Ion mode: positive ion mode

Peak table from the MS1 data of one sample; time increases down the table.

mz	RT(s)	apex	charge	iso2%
335.054	345	2.3e1	-	-
119.958	345	1.7e1	-	-
178.036	345	1.5e1	-	-
298.847	345	9.1e0	-	-
128.950	346	2.7e1	-	-
184.924	346	1.8e1	-	-
291.887	346	9.4e0	-	-
101.072	346	9.1e0	-	-
209.152	347	3.0e1	-	-
142.988	347	2.8e1	-	-
117.930	347	1.3e1	-	-
149.931	349	1.4e1	-	-
114.967	350	2.9e1	-	-
183.920	350	1.5e1	-	-
293.880	350	1.0e1	-	-
134.061	350	7.1e0	-	-
182.961	351	3.4e1	-	-
142.958	351	2.2e1	-	-
181.921	351	1.0e1	-	-
156.987	352	1.5e1	-	-
281.046	353	1.6e1	-	-
223.061	353	1.1e1	-	-
377.843	353	8.1e0	-	-
298.855	354	1.4e1	-	-
211.426	354	1.0e1	-	-
100.957	355	3.1e1	-	-
163.947	355	1.8e1	-	-
391.281	355	1.6e1	-	-
110.961	355	1.5e1	-	-
155.968	356	1.2e1	-	-
149.023	356	1.0e1	-	-
135.973	357	2.5e1	-	-
144.993	357	9.1e0	-	-
130.964	358	2.9e1	-	-
207.062	358	1.9e1	-	-
155.001	358	1.5e1	-	-
171.148	358	8.1e0	-	-
158.003	359	1.9e1	-	-
102.506	359	1.6e1	-	-
231.050	359	1.6e1	-	-
130.063	360	1.7e1	-	-
155.007	360	1.5e1	-	-
102.007	360	1.4e1	-	-
100.058	360	8.1e0	-	-
388.923	360	5.1e0	-	-
144.963	361	1.2e1	-	-
126.967	362	2.2e1	-	-
304.848	362	1.2e1	-	-
106.904	362	7.1e0	-	-
124.961	363	1.5e1	-	-
508.139	363	1.4e1	-	-
297.084	364	2.1e1	-	-
110.974	364	1.7e1	-	-
383.830	364	8.1e0	-	-
182.965	365	3.1e1	-	-
100.958	365	3.0e1	-	-
134.064	365	9.1e0	-	-
231.044	365	8.1e0	-	-
111.519	365	7.1e0	-	-
204.042	365	6.1e0	-	-
112.958	366	2.3e1	-	-
119.957	366	2.0e1	-	-
183.926	366	1.6e1	-	-
258.885	366	1.1e1	-	-
118.962	366	1.1e1	-	-
128.950	367	3.3e1	-	-
135.969	368	2.3e1	-	-
307.075	368	8.1e0	-	-
142.990	369	3.3e1	-	-
178.991	369	3.1e1	-	-
260.884	369	1.1e1	-	-
171.145	369	6.1e0	-	-
252.860	370	1.1e1	-	-
111.972	370	1.0e1	-	-
100.362	370	6.1e0	-	-
114.034	370	6.1e0	-	-
160.980	370	6.1e0	-	-
185.985	372	2.0e1	-	-
823.326	373	2.2e1	-	-
181.928	374	1.5e1	-	-
126.966	374	1.4e1	-	-
306.872	374	1.3e1	-	-
195.995	374	8.1e0	-	-
332.837	374	7.1e0	-	-
128.029	374	7.1e0	-	-
473.198	374	4.6e0	-	-
116.967	375	1.6e1	-	-
575.178	375	9.1e0	-	-
165.985	375	6.5e0	-	-
109.513	376	1.1e1	-	-
260.880	376	1.0e1	-	-
376.831	376	8.1e0	-	-
108.964	377	2.3e1	-	-
181.924	377	1.6e1	-	-
302.859	377	1.5e1	-	-
153.126	377	9.1e0	-	-
106.904	377	9.1e0	-	-
185.922	378	2.7e1	-	-
100.956	378	2.6e1	-	-
184.924	378	2.3e1	-	-
183.923	378	1.6e1	-	-
100.453	378	8.1e0	-	-
152.071	378	6.1e0	-	-
108.961	380	2.5e1	-	-
158.000	380	2.0e1	-	-
208.937	380	7.1e0	-	-
124.958	381	1.6e1	-	-
147.951	381	1.3e1	-	-
335.059	381	1.2e1	-	-
293.886	381	7.8e0	-	-
156.974	382	1.8e1	-	-
209.152	382	1.5e1	-	-
128.034	382	8.1e0	-	-
597.125	383	2.4e1	-	-
391.284	383	1.7e1	-	-
602.129	383	9.6e0	-	-
133.101	384	2.5e1	-	-
134.061	384	1.6e1	-	-
258.889	384	9.1e0	-	-
127.972	384	6.0e0	-	-
386.831	384	5.1e0	-	-
438.046	385	2.1e1	-	-
159.965	385	1.5e1	-	-
135.971	386	2.4e1	-	-
297.082	386	1.9e1	-	-
267.888	387	1.5e1	-	-
241.884	387	1.1e1	-	-
155.972	387	9.1e0	-	-
201.007	387	8.1e0	-	-
100.255	387	5.4e0	-	-
181.922	388	2.0e1	-	-
153.956	388	1.7e1	-	-
155.004	388	1.6e1	-	-
110.974	388	1.3e1	-	-
128.953	389	2.8e1	-	-
185.982	389	2.3e1	-	-
247.985	389	1.3e1	-	-
184.922	390	2.8e1	-	-
102.091	390	1.1e1	-	-
296.869	390	1.0e1	-	-
380.839	391	1.4e1	-	-
101.043	391	8.9e0	-	-
559.189	392	2.9e1	-	-
178.988	392	2.4e1	-	-
130.065	392	1.7e1	-	-
301.853	392	1.2e1	-	-
615.119	392	8.1e0	-	-
142.991	393	2.2e1	-	-
189.926	393	1.8e1	-	-
313.906	393	1.3e1	-	-
112.516	393	1.2e1	-	-
100.160	393	7.8e0	-	-
187.924	394	3.3e1	-	-
397.042	394	2.2e1	-	-
439.752	394	6.1e0	-	-
111.518	395	1.7e1	-	-
223.984	395	1.3e1	-	-
124.956	395	1.0e1	-	-
114.970	396	2.7e1	-	-
452.055	396	2.0e1	-	-
102.507	396	1.9e1	-	-
134.061	396	1.0e1	-	-
100.283	396	4.1e0	-	-
109.968	397	2.0e1	-	-
185.987	397	1.7e1	-	-
187.975	397	1.5e1	-	-
211.426	397	1.2e1	-	-
259.848	397	1.0e1	-	-
112.954	398	2.1e1	-	-
191.148	398	1.0e1	-	-
291.879	398	9.1e0	-	-
124.959	399	1.5e1	-	-
245.871	399	1.1e1	-	-
155.971	399	9.1e0	-	-
151.979	399	3.2e0	-	-
178.989	401	3.4e1	-	-
154.999	401	2.2e1	-	-
297.079	401	2.0e1	-	-
158.002	401	1.8e1	-	-
301.857	401	1.3e1	-	-
382.841	401	7.1e0	-	-
179.989	401	6.1e0	-	-
153.125	402	1.0e1	-	-
171.144	402	9.2e0	-	-
300.860	403	1.5e1	-	-
165.985	403	9.1e0	-	-
100.959	404	2.2e1	-	-
408.993	405	1.2e1	-	-
211.430	407	1.1e1	-	-
236.938	408	1.3e1	-	-
260.887	408	6.1e0	-	-
142.961	409	2.0e1	-	-
342.133	410	3.2e1	-	-
474.137	410	2.7e1	-	-
252.858	410	8.1e0	-	-
119.960	411	2.5e1	-	-
243.883	411	2.1e1	-	-
103.962	411	1.2e1	-	-
299.072	411	6.1e0	-	-
155.003	412	1.8e1	-	-
175.039	413	2.8e1	-	-
181.923	413	2.0e1	-	-
295.886	413	1.4e1	-	-
179.067	413	1.1e1	-	-
109.510	413	1.0e1	-	-
195.910	413	9.9e0	-	-
265.900	413	9.1e0	-	-
100.954	414	1.8e1	-	-
159.965	414	1.6e1	-	-
116.972	414	1.3e1	-	-
153.956	415	2.1e1	-	-
391.278	415	1.4e1	-	-
380.847	415	7.1e0	-	-
121.955	415	7.1e0	-	-
108.907	415	6.1e0	-	-
117.930	416	1.3e1	-	-
100.356	416	8.1e0	-	-
185.923	418	2.1e1	-	-
100.402	418	4.5e0	-	-
106.520	418	4.1e0	-	-
112.957	419	2.3e1	-	-
184.925	419	2.2e1	-	-
294.867	419	7.7e0	-	-
301.856	420	1.4e1	-	-
155.970	420	1.1e1	-	-
339.215	420	1.0e1	-	-
243.882	421	1.8e1	-	-
260.876	421	1.2e1	-	-
128.951	422	3.4e1	-	-
119.957	422	2.0e1	-	-
302.854	422	1.2e1	-	-
109.510	422	1.0e1	-	-
304.854	423	1.4e1	-	-
153.960	424	1.8e1	-	-
146.957	424	9.1e0	-	-
241.878	425	2.2e1	-	-
185.984	425	2.1e1	-	-
149.934	425	2.0e1	-	-
297.867	425	9.1e0	-	-
108.961	426	2.8e1	-	-
156.965	426	1.3e1	-	-
135.971	427	2.5e1	-	-
250.857	427	1.2e1	-	-
111.519	427	1.1e1	-	-
102.008	428	1.2e1	-	-
118.963	428	1.1e1	-	-
109.512	428	8.1e0	-	-
158.001	430	2.6e1	-	-
101.150	430	6.1e0	-	-
101.072	431	1.2e1	-	-
243.885	432	3.0e1	-	-
163.037	433	1.7e1	-	-
110.973	433	1.6e1	-	-
256.851	433	1.2e1	-	-
106.909	433	8.1e0	-	-
391.277	434	1.2e1	-	-
179.065	435	7.1e0	-	-
128.954	436	3.0e1	-	-
185.922	436	2.4e1	-	-
181.927	436	1.9e1	-	-
301.852	436	1.4e1	-	-
302.853	436	1.3e1	-	-
161.965	436	8.9e0	-	-
182.960	437	3.3e1	-	-
223.982	437	1.4e1	-	-
153.124	437	1.2e1	-	-
149.022	438	1.0e1	-	-
128.029	438	9.1e0	-	-
101.176	438	5.1e0	-	-
124.957	439	2.5e1	-	-
181.924	439	1.9e1	-	-
252.855	439	1.2e1	-	-
103.960	439	1.0e1	-	-
147.931	440	1.9e1	-	-
116.966	440	1.8e1	-	-
380.834	440	6.1e0	-	-
142.991	441	2.6e1	-	-
391.283	441	1.2e1	-	-
211.429	441	1.2e1	-	-
126.969	442	1.5e1	-	-
258.893	442	1.1e1	-	-
149.987	442	8.1e0	-	-
207.065	442	6.1e0	-	-
185.924	443	2.8e1	-	-
435.124	443	1.0e1	-	-
125.965	444	3.4e1	-	-
156.965	444	1.1e1	-	-
211.425	444	8.1e0	-	-
110.950	445	8.8e0	-	-
146.955	445	7.1e0	-	-
208.937	445	5.1e0	-	-
158.004	446	1.5e1	-	-
304.851	446	1.4e1	-	-
111.520	446	9.1e0	-	-
223.989	446	7.1e0	-	-
135.970	447	2.8e1	-	-
159.965	447	1.7e1	-	-
108.905	447	1.0e1	-	-
127.970	447	7.1e0	-	-
297.082	448	2.1e1	-	-
185.984	449	2.2e1	-	-
189.926	449	1.8e1	-	-
101.098	450	1.1e1	-	-
111.964	450	9.1e0	-	-
243.881	451	2.9e1	-	-
201.008	451	1.0e1	-	-
391.284	452	1.5e1	-	-
161.969	452	1.2e1	-	-
158.003	453	1.9e1	-	-
149.929	453	1.4e1	-	-
291.895	453	1.4e1	-	-
155.969	453	1.0e1	-	-
301.852	454	1.3e1	-	-
112.957	455	3.0e1	-	-
297.076	455	1.9e1	-	-
156.083	455	1.3e1	-	-
133.931	455	1.0e1	-	-
126.966	456	2.0e1	-	-
100.411	456	9.0e0	-	-
100.928	456	5.5e0	-	-
250.857	457	1.6e1	-	-
263.895	457	9.3e0	-	-
185.988	458	1.6e1	-	-
182.962	459	3.1e1	-	-
100.957	459	2.5e1	-	-
116.964	459	2.0e1	-	-
323.999	459	1.8e1	-	-
160.078	460	2.7e1	-	-
112.516	460	1.2e1	-	-
149.934	461	2.4e1	-	-
258.890	461	1.5e1	-	-
114.967	462	2.9e1	-	-
189.928	463	1.9e1	-	-
153.123	463	1.3e1	-	-
110.954	463	6.1e0	-	-
241.881	464	1.7e1	-	-
260.876	464	1.5e1	-	-
100.111	464	8.9e0	-	-
119.957	466	2.3e1	-	-
267.892	466	1.8e1	-	-
118.961	466	1.4e1	-	-
111.520	468	1.5e1	-	-
244.883	468	9.5e0	-	-
114.963	469	3.1e1	-	-
184.923	469	2.8e1	-	-
127.961	469	5.1e0	-	-
142.988	470	2.9e1	-	-
155.000	470	1.8e1	-	-
223.067	470	1.7e1	-	-
202.424	470	8.1e0	-	-
187.990	470	5.1e0	-	-
109.966	471	1.7e1	-	-
179.991	471	8.1e0	-	-
153.957	472	2.0e1	-	-
111.970	472	1.6e1	-	-
155.973	472	1.3e1	-	-
185.982	473	2.0e1	-	-
211.429	473	9.1e0	-	-
178.987	474	2.3e1	-	-
108.515	474	1.9e1	-	-
100.917	474	4.1e0	-	-
243.881	475	3.1e1	-	-
297.081	475	2.5e1	-	-
142.962	475	2.1e1	-	-
159.964	476	1.9e1	-	-
300.859	476	1.5e1	-	-
112.516	476	1.4e1	-	-
113.015	476	1.3e1	-	-
187.924	477	3.4e1	-	-
111.520	478	1.6e1	-	-
159.970	478	1.4e1	-	-
124.958	480	1.7e1	-	-
223.983	480	1.4e1	-	-
106.904	480	9.1e0	-	-
313.897	481	1.1e1	-	-
171.148	482	9.2e0	-	-
285.904	482	7.1e0	-	-
317.047	483	2.9e1	-	-
102.506	483	2.0e1	-	-
231.050	483	1.3e1	-	-
127.038	483	1.2e1	-	-
100.246	483	9.3e0	-	-
236.942	483	9.1e0	-	-
431.994	483	8.1e0	-	-
106.515	483	4.3e0	-	-
447.180	484	3.3e1	-	-
182.959	484	2.8e1	-	-
185.924	485	2.3e1	-	-
116.966	485	2.1e1	-	-
302.852	485	1.8e1	-	-
103.961	485	1.0e1	-	-
241.885	487	2.6e1	-	-
100.958	487	2.4e1	-	-
518.097	487	2.2e1	-	-
145.925	488	1.7e1	-	-
114.964	489	3.1e1	-	-
184.927	489	2.8e1	-	-
153.958	489	2.7e1	-	-
159.967	489	1.2e1	-	-
410.979	490	3.0e1	-	-
